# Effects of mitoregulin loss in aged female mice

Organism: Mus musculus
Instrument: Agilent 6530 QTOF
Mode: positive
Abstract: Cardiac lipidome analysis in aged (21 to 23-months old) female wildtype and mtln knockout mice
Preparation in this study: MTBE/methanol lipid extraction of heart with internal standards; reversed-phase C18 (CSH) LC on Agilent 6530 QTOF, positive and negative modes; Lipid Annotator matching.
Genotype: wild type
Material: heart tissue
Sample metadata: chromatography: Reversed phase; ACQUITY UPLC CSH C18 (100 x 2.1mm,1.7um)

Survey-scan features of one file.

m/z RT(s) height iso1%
384.313 293 1.2e4 -
217.105 293 4.3e3 -
225.209 293 3.0e3 -
851.507 293 2.9e3 51
406.325 293 2.0e3 -
490.380 293 1.9e3 -
384.810 293 5.9e3 -
489.872 293 2.5e3 -
826.583 295 1.8e4 53
840.597 295 6.5e3 64
684.470 295 5.0e3 43
795.577 295 4.0e3 49
761.461 295 3.5e3 60
405.295 295 3.5e3 -
812.566 295 2.5e3 49
621.311 295 1.6e4 39
659.266 295 8.4e3 37
666.368 295 6.1e3 37
694.399 295 4.8e3 42
736.448 295 3.3e3 53
720.423 295 2.9e3 47
788.541 295 2.6e3 49
1263.592 295 2.2e3 79
784.533 295 1.9e3 55
838.562 295 1.9e3 -
793.510 296 1.8e3 62
422.399 297 2.9e3 -
950.635 297 2.0e3 -
375.306 297 2.1e3 38
544.329 298 6.9e3 68
545.330 298 6.2e3 54
317.145 298 6.1e3 -
628.478 298 5.5e3 40
560.423 298 4.1e3 47
823.562 298 3.3e3 -
574.437 298 3.3e3 -
1087.647 298 2.9e3 67
580.433 298 2.7e3 37
303.129 299 3.9e3 -
263.179 299 2.7e3 -
473.316 299 2.6e3 43
612.483 300 6.3e3 34
398.328 300 3.5e3 54
509.569 300 2.8e3 38
423.325 300 2.8e3 -
239.223 300 2.7e3 -
721.359 300 1.8e3 -
678.424 300 6.6e3 110
575.902 300 3.1e3 32
1017.131 300 2.9e3 132
509.322 300 2.4e3 66
430.423 300 2.3e3 -
384.775 300 2.2e3 -
509.070 301 2.1e3 50
606.437 302 3.5e3 36
390.334 302 7.9e3 -
717.688 302 5.8e3 51
822.563 302 5.8e3 -
757.679 302 4.0e3 53
374.360 302 3.8e3 -
406.309 302 1.9e3 -
741.705 302 1.8e3 62
467.244 303 8.7e3 32
368.353 303 8.5e3 27
427.253 304 1.2e4 40
576.416 304 1.1e4 43
590.433 304 1.1e4 40
489.312 304 6.9e3 34
506.340 304 6.4e3 38
307.335 304 3.2e3 -
745.567 304 3.0e3 50
385.366 304 2.8e3 -
462.289 304 2.6e3 44
419.316 305 4.8e3 38
476.326 305 4.8e3 23
502.318 305 4.7e3 42
702.210 305 2.9e3 70
578.383 305 2.2e3 -
516.332 305 2.2e3 -
445.263 305 2.1e3 -
546.408 305 4.5e3 -
562.408 305 3.5e3 42
889.499 305 2.2e3 61
642.436 306 8.0e3 44
712.511 306 5.1e3 49
698.484 306 2.5e3 -
441.298 307 3.2e3 -
628.407 307 1.9e3 -
422.399 307 3.9e3 29
623.644 307 3.3e3 52
694.466 307 2.8e3 54
444.382 307 2.7e3 39
494.497 308 2.7e3 -
687.677 308 2.4e3 -
437.194 309 6.3e3 31
425.446 309 4.1e3 -
884.543 310 1.3e4 52
319.336 310 1.5e4 23
716.691 310 6.1e3 54
749.603 310 3.3e3 -
